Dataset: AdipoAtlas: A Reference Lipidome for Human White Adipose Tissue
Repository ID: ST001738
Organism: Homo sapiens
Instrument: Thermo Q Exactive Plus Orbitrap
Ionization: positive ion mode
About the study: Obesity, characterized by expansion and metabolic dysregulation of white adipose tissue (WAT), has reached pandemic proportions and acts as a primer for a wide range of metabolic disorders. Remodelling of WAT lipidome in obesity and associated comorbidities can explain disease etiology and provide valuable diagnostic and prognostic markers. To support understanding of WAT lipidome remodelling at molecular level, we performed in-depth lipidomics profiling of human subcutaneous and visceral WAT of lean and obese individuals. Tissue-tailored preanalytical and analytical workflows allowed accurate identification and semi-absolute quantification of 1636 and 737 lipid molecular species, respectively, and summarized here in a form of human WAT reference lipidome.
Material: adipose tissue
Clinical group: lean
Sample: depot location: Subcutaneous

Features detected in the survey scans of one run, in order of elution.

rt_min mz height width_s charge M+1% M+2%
45.80 199.189 1.8e6 3 - - -
45.82 103.956 6.0e6 3 - - -
45.82 164.013 3.1e6 9 - - -
45.83 105.954 2.7e6 5 - - -
45.84 199.189 1.9e6 4 - - -
45.85 144.982 2.4e7 5 - - -
45.86 214.085 2.3e6 20 - - -
45.87 158.027 2.6e7 3 1 7 -
45.87 177.055 2.2e6 15 - - -
45.88 103.956 6.4e6 11 - - -
45.91 144.982 2.4e7 4 - - -
45.92 158.027 2.6e7 3 - - -
45.92 141.000 7.8e6 7 - - -
45.97 158.027 2.5e7 3 1 7 -
45.98 144.982 2.5e7 3 - - -
45.98 214.085 2.3e6 7 - - -
45.99 164.013 3.8e6 13 - - -
45.99 149.023 3.5e6 3 - - -
45.99 159.011 2.5e6 118 - - -
45.99 125.986 2.1e6 16 - - -
46.00 146.980 1.2e7 26 - - -
46.02 141.000 7.6e6 7 - - -
46.04 158.027 2.5e7 4 - - -
46.04 214.095 2.2e6 54 - - -
46.05 144.982 2.3e7 4 - - -
46.07 158.027 2.4e7 4 1 7 -
46.07 146.980 1.2e7 10 - - -
46.08 144.982 2.5e7 4 - - -
46.08 103.956 6.7e6 5 - - -
46.08 164.013 3.0e6 3 - - -
46.08 214.084 2.2e6 13 - - -
46.08 121.966 1.9e6 11 - - -
46.09 177.055 2.4e6 6 - - -
46.10 100.076 4.0e6 26 - - -
46.14 103.956 6.7e6 5 - - -
46.14 105.954 3.0e6 9 - - -
46.14 177.055 2.2e6 9 - - -
46.15 100.076 3.8e6 2 - - -
46.17 215.089 2.6e6 1051 - - -
46.17 216.085 1.5e7 48 - - -
46.17 141.000 8.0e6 11 - - -
46.18 144.982 2.6e7 10 - - -
46.19 149.023 3.2e6 9 - - -
46.20 144.982 2.5e7 2 - - -
46.21 164.013 3.9e6 10 - - -
46.21 166.011 1.8e6 28 - - -
46.24 198.185 1.5e7 89 - - -
46.28 159.030 1.7e6 5 - - -
46.29 214.085 2.5e6 17 - - -
46.29 199.189 2.1e6 27 - - -
46.30 146.980 1.2e7 8 - - -
46.30 103.956 6.6e6 3 - - -
46.31 100.076 4.2e6 57 - - -
46.31 149.023 3.4e6 3 - - -
46.31 121.966 1.7e6 8 - - -
46.32 125.986 2.0e6 17 - - -
46.36 103.956 6.1e6 4 - - -
46.38 158.027 2.6e7 6 1 7 -
46.39 177.055 2.3e6 32 - - -
46.40 199.189 1.9e6 10 1 10 -
46.41 164.013 3.6e6 24 - - -
46.42 144.982 2.6e7 12 - - -
46.42 125.986 1.9e6 10 - - -
46.42 103.956 6.6e6 4 - - -
46.43 103.132 7.7e6 4 - - -
46.46 214.085 2.2e6 11 - - -
46.49 158.027 2.5e7 4 - - -
46.50 105.954 3.2e6 33 - - -
46.51 144.982 2.5e7 13 - - -
46.51 141.000 8.1e6 3 - - -
46.52 214.085 2.5e6 9 - - -
46.52 212.074 2.2e6 100 - - -
46.55 145.017 2.8e6 74 - - -
46.55 199.189 1.9e6 10 - - -
46.57 141.000 7.8e6 7 - - -
46.59 103.956 6.6e6 6 - - -
46.62 118.087 1.8e6 22 - - -
46.64 125.986 1.9e6 10 - - -
46.67 141.000 7.8e6 6 - - -
46.67 149.023 3.5e6 17 - - -
46.68 199.189 1.9e6 3 - - -
46.70 216.086 1.4e7 21 - - -
46.71 214.084 2.5e6 17 - - -
46.72 144.982 2.6e7 6 1 5 45
46.72 103.956 7.0e6 5 - - -
46.76 121.966 1.7e6 8 - - -
46.79 166.011 1.8e6 88 - - -
46.81 146.980 1.2e7 23 1 5 -
46.81 144.982 2.6e7 10 - - -
46.82 141.000 7.8e6 6 - - -
46.82 199.189 2.0e6 18 - - -
46.83 158.027 2.7e7 4 1 6 1
46.85 149.024 3.2e6 6 - - -
46.85 118.087 1.9e6 62 - - -
46.86 214.095 1.9e6 16 1 10 -
46.87 158.027 2.6e7 5 - - -
46.87 141.001 7.6e6 3 - - -
46.87 214.085 1.9e6 5 - - -
46.87 103.956 6.7e6 6 - - -
46.87 105.954 3.0e6 7 - - -
46.89 177.055 2.1e6 7 - - -
46.90 214.085 2.7e6 12 - - -
46.93 214.085 2.0e6 5 - - -
46.97 125.986 2.2e6 30 - - -
46.98 214.084 2.4e6 7 - - -
46.99 158.027 2.6e7 4 1 7 -
46.99 141.000 7.9e6 13 - - -
46.99 103.956 6.7e6 5 - - -
47.01 177.055 2.3e6 12 - - -
47.02 144.982 2.6e7 4 - - -
47.03 158.027 2.5e7 4 - - -
47.03 105.954 3.3e6 3 - - -
47.03 214.095 2.3e6 8 - - -
47.06 214.085 2.1e6 11 - - -
47.07 144.982 2.4e7 3 - - -
47.07 159.011 2.4e6 31 - - -
47.11 103.956 6.6e6 2 - - -
47.11 214.095 2.1e6 5 - - -
47.12 144.982 2.5e7 4 - - -
47.12 149.023 3.2e6 6 - - -
47.13 146.980 1.2e7 3 - - -
47.13 103.956 6.8e6 4 - - -
47.14 158.027 2.5e7 8 - - -
47.15 214.084 2.5e6 16 - - -
47.15 199.189 1.9e6 11 1 9 -
47.17 149.023 3.3e6 7 - - -
47.21 103.956 6.2e6 2 - - -
47.23 144.982 2.6e7 6 - - -
47.23 164.013 3.6e6 13 - - -
47.24 146.980 1.2e7 2 1 5 -
47.26 177.055 2.1e6 23 - - -
47.29 158.027 2.6e7 8 1 7 5
47.29 141.000 7.8e6 12 - - -
47.30 149.023 3.4e6 6 - - -
47.31 146.980 1.2e7 4 - - -
47.32 121.966 1.8e6 11 - - -
47.34 105.954 3.1e6 4 - - -
47.34 214.084 2.3e6 9 - - -
47.35 226.952 4.1e6 65 - - -
47.38 146.980 1.1e7 4 - - -
47.38 158.027 2.4e7 4 1 7 -
47.39 199.189 2.1e6 20 - - -
47.40 105.954 3.1e6 9 - - -
47.41 144.982 2.7e7 11 - - -
47.42 214.095 2.5e6 31 - - -
47.43 158.027 2.6e7 4 - - -
47.44 103.956 7.0e6 11 - - -
47.44 149.023 3.4e6 10 - - -
47.45 214.085 2.1e6 13 - - -
47.52 144.982 2.6e7 7 - - -
47.53 146.980 1.3e7 10 - - -
47.53 164.013 4.1e6 36 - - -
47.53 177.055 2.0e6 3 - - -
47.56 125.986 2.1e6 21 1 6 -
47.57 216.085 1.5e7 33 - - -
47.58 100.076 4.3e6 34 - - -
47.59 198.185 1.5e7 24 - - -
47.60 146.980 1.2e7 5 - - -
47.60 103.956 6.9e6 7 - - -
47.60 125.986 1.9e6 3 - - -
47.61 144.982 2.6e7 8 - - -
47.61 158.027 2.5e7 5 1 6 -
47.61 105.954 3.3e6 4 - - -
47.62 121.966 1.7e6 8 - - -
47.64 214.085 2.4e6 17 - - -
47.68 121.966 1.6e6 6 - - -
47.69 105.954 2.9e6 5 - - -
47.70 158.027 2.6e7 4 - - -
47.70 216.085 1.4e7 6 - - -
47.70 141.000 8.2e6 30 - - -
47.70 103.956 7.0e6 3 - - -
47.70 177.055 2.2e6 6 - - -
47.70 146.980 1.2e7 12 - - -
47.73 158.027 2.2e7 5 - - -
47.73 199.189 2.2e6 33 - - -
47.76 103.956 6.7e6 5 - - -
47.76 214.084 2.2e6 11 - - -
47.76 125.986 2.0e6 9 1 5 -
47.78 226.952 4.1e6 61 - - -
47.80 144.982 2.7e7 10 - - -
47.81 149.023 3.4e6 6 - - -
47.81 125.987 2.0e6 26 - - -
47.83 105.954 3.3e6 3 - - -
47.83 158.027 2.4e7 4 - - -
47.83 103.956 6.9e6 5 - - -
47.83 121.966 1.8e6 40 - - -
47.85 214.085 2.3e6 12 - - -
47.85 177.055 2.3e6 5 - - -
47.88 145.017 2.5e6 6 - - -
47.90 103.956 6.7e6 4 - - -
47.92 144.982 2.6e7 8 - - -
47.92 149.023 3.2e6 5 - - -
47.92 105.954 3.0e6 7 - - -
47.94 214.095 2.4e6 71 - - -
47.95 158.027 2.6e7 8 1 7 5
47.95 141.001 8.4e6 25 - - -
47.95 118.087 1.8e6 13 - - -
47.96 149.023 3.3e6 10 - - -
47.96 214.085 2.3e6 23 - - -
47.96 103.956 6.7e6 3 - - -
47.96 177.055 2.2e6 12 - - -
47.97 146.980 1.3e7 12 - - -
48.00 118.087 1.8e6 4 - - -
48.02 105.954 3.2e6 7 - - -
48.06 144.982 2.7e7 9 - - -
48.07 105.954 3.1e6 7 - - -
48.11 158.027 2.4e7 6 - - -
48.11 100.076 4.0e6 7 - - -
48.15 144.982 2.7e7 5 - - -
48.15 103.956 6.7e6 11 - - -
48.15 164.013 4.1e6 28 - - -
48.15 166.011 1.7e6 6 - - -
48.15 118.087 1.6e6 9 - - -
48.16 100.076 3.7e6 4 - - -
48.16 177.055 2.2e6 11 - - -
48.18 212.074 2.2e6 98 - - -
48.18 199.189 1.9e6 9 - - -
48.20 149.023 3.4e6 7 - - -
48.21 105.954 2.9e6 4 - - -
48.24 158.027 2.5e7 4 - - -
48.24 103.956 7.0e6 11 - - -
48.24 214.085 2.4e6 9 - - -
48.26 100.076 3.9e6 6 - - -
48.27 144.982 2.6e7 3 1 5 48
48.27 149.023 3.3e6 3 - - -
48.28 144.982 2.7e7 10 1 5 47
48.28 141.001 7.9e6 11 - - -
48.28 105.954 3.2e6 5 - - -
48.29 158.027 2.6e7 9 - - -
48.31 159.011 2.4e6 38 - - -
48.32 118.087 1.7e6 4 - - -
48.33 159.030 1.7e6 13 - - -
48.34 214.085 2.5e6 12 - - -
48.34 199.189 1.9e6 70 1 8 -
48.34 100.076 3.9e6 5 - - -
48.35 105.954 3.2e6 3 - - -
48.40 164.013 3.6e6 6 - - -
48.41 149.023 3.6e6 12 - - -
48.42 144.982 2.6e7 7 - - -
48.42 198.185 1.5e7 96 - - -
48.44 103.956 6.9e6 4 - - -
48.44 100.076 3.9e6 5 - - -
48.45 177.055 2.2e6 21 - - -
48.46 158.027 2.6e7 4 - - -
48.47 214.085 2.1e6 7 - - -
48.47 103.956 8.1e6 4 - - -
48.48 144.982 3.4e7 5 - - -
48.49 216.086 1.4e7 52 - - -
48.49 141.001 8.0e6 6 - - -
48.50 226.952 4.5e6 7 - - -
48.51 105.954 3.4e6 4 - - -
48.51 288.922 2.3e6 1106 - - -
48.53 145.017 3.5e6 35 - - -
48.53 121.966 2.3e6 7 - - -
48.53 103.132 1.3e7 4 - - -
48.53 159.030 1.7e6 9 1 6 -
48.54 149.023 2.8e6 8 - - -
48.55 144.982 6.7e7 3 1 3 -
48.55 100.076 3.9e6 8 - - -
48.56 125.987 3.7e6 3 - - -
48.56 252.046 2.4e6 1070 - - -
48.56 220.935 2.3e6 642 - - -
48.56 131.962 2.3e6 4 - - -
48.57 147.984 1.9e6 4 - - -
48.58 145.017 4.3e6 3 - - -
48.59 158.027 2.5e7 13 - - -
48.59 103.132 1.5e7 8 - - -
48.59 216.086 1.4e7 19 - - -
48.59 141.000 7.8e6 25 - - -
48.59 214.085 2.4e6 13 - - -
48.59 105.954 1.3e7 4 - - -
48.59 125.987 5.3e6 2 - - -
48.59 123.965 3.7e6 3 - - -
48.59 131.962 3.6e6 2 - - -
48.60 118.087 3.7e6 9 - - -
48.60 189.097 2.1e6 9 1 9 -
48.61 145.017 5.8e6 5 - - -
48.62 215.089 1.9e6 2 - - -
48.64 147.984 3.8e6 5 - - -
48.65 166.011 9.0e6 7 - - -
48.66 214.085 2.2e6 17 - - -
48.67 103.132 1.4e7 5 - - -
48.68 102.130 1.6e6 5 - - -
48.69 103.956 5.5e7 7 - - -
48.69 125.987 9.5e6 6 - - -
48.69 233.915 2.5e6 25 - - -
48.69 215.089 2.2e6 45 - - -
48.71 166.011 9.5e6 4 - - -
48.71 100.076 4.2e6 8 - - -
48.71 163.028 2.1e6 22 - - -
48.72 224.128 2.4e6 25 - - -
48.72 103.956 5.6e7 3 - - -
48.73 164.013 2.5e7 30 1 5 -
48.73 186.044 5.6e6 16 1 6 -
48.73 205.075 2.4e6 18 1 11 -
48.74 235.913 2.2e6 81 - - -
48.75 214.918 2.6e6 21 - - -
48.78 103.956 6.6e7 3 1 2 43
48.78 147.984 5.7e6 3 - - -
48.79 125.986 1.4e7 6 1 4 -
48.79 100.076 4.1e6 9 - - -
48.81 121.966 1.7e7 12 - - -
48.82 103.956 6.8e7 2 - - -
48.82 105.954 3.1e7 4 - - -
48.82 181.026 1.8e6 19 - - -
48.83 125.986 1.4e7 5 - - -
48.83 145.986 1.3e7 14 - - -
48.83 214.085 1.9e6 13 - - -
48.84 121.966 1.8e7 2 - - -
48.87 133.960 4.2e6 12 - - -
48.87 214.084 1.8e6 13 - - -
48.88 104.959 1.7e6 9 - - -
48.89 144.979 2.6e6 6 - - -
48.90 105.954 3.3e7 3 - - -
48.90 242.881 1.7e6 40 - - -
48.91 147.984 6.7e6 9 - - -
48.91 167.013 2.5e6 25 - - -
48.91 100.076 3.9e6 6 - - -
48.92 123.965 8.9e6 18 - - -
48.94 105.954 3.7e7 6 - - -
48.98 145.979 2.8e6 57 - - -
48.98 163.004 2.3e6 46 - - -
48.99 166.011 9.6e6 8 - - -
49.00 105.954 3.4e7 2 - - -
49.02 166.011 9.2e6 8 - - -
49.03 103.956 8.0e7 5 - - -
49.05 216.086 1.1e7 6 - - -
49.05 214.084 1.8e6 8 - - -
49.06 103.956 8.0e7 2 1 2 47
49.06 121.966 2.0e7 14 - - -
49.06 158.027 2.0e7 20 - - -
49.06 131.962 1.0e7 55 - - -
49.06 141.000 6.1e6 8 - - -
49.06 133.960 4.4e6 3 - - -
49.07 123.965 1.0e7 22 - - -
49.07 214.095 1.7e6 24 - - -
49.09 121.966 1.9e7 3 - - -
49.09 144.979 2.5e6 6 - - -
49.10 100.076 3.8e6 7 - - -
49.11 252.909 2.2e6 46 - - -
49.12 103.956 8.3e7 4 - - -
49.12 105.954 3.8e7 6 - - -
49.13 133.960 5.0e6 3 - - -
49.13 254.908 1.7e6 50 - - -
49.15 105.954 3.4e7 5 - - -
49.17 103.132 1.5e7 5 - - -
49.17 133.960 4.9e6 4 - - -
49.17 214.085 1.8e6 11 - - -
49.17 103.956 7.9e7 3 1 2 -
49.17 158.027 1.9e7 5 - - -
49.17 216.086 1.0e7 5 - - -
49.18 121.966 2.0e7 2 - - -
49.18 147.984 7.6e6 6 1 3 -
49.19 233.915 2.4e6 56 - - -
49.22 164.013 2.0e7 27 - - -
49.23 166.011 8.8e6 8 - - -
49.24 103.956 7.8e7 4 - - -
49.24 133.960 4.8e6 7 - - -
49.28 121.966 1.8e7 12 - - -
49.29 103.956 7.3e7 2 1 3 -
49.30 147.984 7.0e6 11 - - -
49.30 103.956 8.1e7 6 1 2 -
49.31 214.085 1.8e6 12 - - -
49.33 158.027 2.0e7 22 - - -
49.33 141.000 6.5e6 36 - - -
49.35 216.086 1.1e7 8 - - -
49.35 214.095 1.6e6 20 - - -
49.36 105.954 2.9e7 2 - - -
49.36 100.076 3.8e6 3 - - -
49.37 103.956 7.5e7 2 - - -
49.40 103.956 7.3e7 3 1 2 -
49.40 121.966 1.7e7 6 - - -
49.42 118.065 2.2e6 60 - - -
49.43 215.089 1.8e6 3 - - -
49.45 166.011 7.3e6 2 - - -
49.46 125.986 3.6e6 7 - - -
49.47 100.076 4.3e6 10 - - -
49.48 214.084 1.9e6 8 - - -
49.49 103.956 7.1e7 8 1 2 45
49.49 121.966 1.7e7 6 - - -
49.50 166.011 7.0e6 3 - - -
49.51 144.985 1.9e6 5 - - -
49.54 147.984 5.9e6 2 - - -
49.55 215.089 2.0e6 8 - - -
49.56 103.956 7.0e7 7 1 2 -
49.56 125.986 3.1e6 3 - - -
49.57 214.085 1.8e6 5 - - -
49.58 100.076 3.8e6 6 - - -
49.61 147.984 6.0e6 10 - - -
49.61 125.986 3.1e6 11 - - -
49.62 158.027 1.9e7 6 - - -
49.62 123.965 7.4e6 3 - - -
49.62 144.985 1.9e6 7 - - -
49.66 103.132 1.4e7 4 - - -
49.67 103.956 6.4e7 4 - - -
49.68 158.027 2.0e7 21 - - -
49.68 216.086 1.1e7 14 1 13 -
49.68 123.965 7.1e6 3 - - -
49.69 215.089 1.8e6 7 - - -
49.72 214.085 1.8e6 15 - - -
